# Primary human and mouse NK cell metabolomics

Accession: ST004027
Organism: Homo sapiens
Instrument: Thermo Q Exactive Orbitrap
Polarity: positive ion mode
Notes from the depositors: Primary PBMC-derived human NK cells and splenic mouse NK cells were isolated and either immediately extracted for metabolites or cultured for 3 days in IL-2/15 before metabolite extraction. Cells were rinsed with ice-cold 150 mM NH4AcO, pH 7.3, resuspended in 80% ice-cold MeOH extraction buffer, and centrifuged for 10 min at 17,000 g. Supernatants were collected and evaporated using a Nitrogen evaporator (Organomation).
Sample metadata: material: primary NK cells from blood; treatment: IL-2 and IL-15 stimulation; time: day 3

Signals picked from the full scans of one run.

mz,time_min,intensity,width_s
296.097,8.74,6.8e4,13
292.113,8.74,4.7e4,13
244.066,8.74,2.6e4,20
243.033,8.74,2.0e4,13
268.103,8.74,2.0e4,20
405.198,8.74,1.8e4,58
212.111,8.74,1.6e4,24
107.086,8.74,1.5e4,27
115.964,8.74,1.2e4,24
160.097,8.74,1.1e4,20
569.054,8.80,1.2e5,14
193.094,8.80,7.5e4,21
244.079,8.80,5.1e4,13
232.140,8.80,4.3e4,13
74.097,8.80,3.4e4,20
330.072,8.80,2.5e4,36
591.036,8.80,2.3e4,10
730.234,8.80,1.3e4,17
175.119,8.80,1.2e4,21
381.296,8.80,1.2e4,51
360.323,8.80,1.1e4,17
168.096,8.80,9.2e3,21
181.158,8.80,9.1e3,21
113.060,8.80,9.0e3,21
173.117,8.80,8.6e3,20
353.113,8.86,1.3e5,17
424.063,8.86,1.2e5,10
403.083,8.86,6.7e4,14
131.118,8.86,5.4e4,14
526.172,8.86,3.5e4,21
218.125,8.86,2.6e4,14
249.077,8.86,2.3e4,21
221.077,8.86,2.0e4,14
144.993,8.86,1.4e4,24
319.222,8.86,1.2e4,13
195.122,8.86,1.1e4,23
157.074,8.86,9.2e3,17
108.081,8.86,8.1e3,17
120.966,8.91,1.2e5,24
247.139,8.91,8.6e4,14
137.046,8.91,8.1e4,17
446.045,8.91,5.9e4,14
205.022,8.91,4.7e4,21
349.054,8.91,4.4e4,14
343.011,8.91,3.8e4,14
220.003,8.91,3.2e4,21
446.032,8.91,3.1e4,14
375.095,8.91,2.9e4,17
276.155,8.91,2.5e4,17
712.221,8.91,2.3e4,41
179.982,8.91,2.3e4,14
468.029,8.91,2.2e4,14
364.993,8.91,2.2e4,14
205.035,8.91,1.9e4,14
488.001,8.91,1.8e4,24
320.992,8.91,1.6e4,17
220.999,8.91,1.2e4,14
117.091,8.91,7.9e3,21
136.075,8.91,7.8e3,20
185.990,8.97,9.9e4,31
335.073,8.97,8.6e4,14
327.008,8.97,6.6e4,17
326.996,8.97,2.3e4,17
527.157,8.97,2.2e4,28
241.985,8.97,1.6e4,17
766.542,9.03,3.9e4,24
207.972,9.03,2.6e4,21
124.938,9.03,2.1e4,48
124.040,9.03,1.0e4,200
712.078,9.09,7.2e4,17
304.078,9.09,3.6e4,21
712.291,9.09,3.0e4,31
104.094,9.09,2.7e4,17
304.161,9.09,2.6e4,31
713.149,9.09,2.5e4,34
766.929,9.09,2.2e4,20
148.096,9.15,5.1e4,17
341.154,9.15,4.3e4,38
713.220,9.15,4.2e4,24
767.928,9.15,4.1e4,20
766.852,9.15,3.7e4,21
830.506,9.15,3.1e4,17
664.539,9.15,2.3e4,27
714.077,9.15,2.1e4,14
664.806,9.15,1.8e4,17
283.966,9.15,1.6e4,20
283.018,9.15,1.4e4,17
310.086,9.15,1.2e4,47
112.051,9.20,5.3e4,27
104.095,9.20,5.1e4,17
713.006,9.20,4.0e4,20
712.006,9.20,2.8e4,31
830.589,9.20,2.5e4,34
768.159,9.20,2.0e4,54
380.857,9.20,1.9e4,20
665.538,9.20,1.8e4,27
559.157,9.20,1.7e4,58
305.948,9.20,1.7e4,20
766.465,9.20,1.5e4,34
768.004,9.20,1.5e4,41
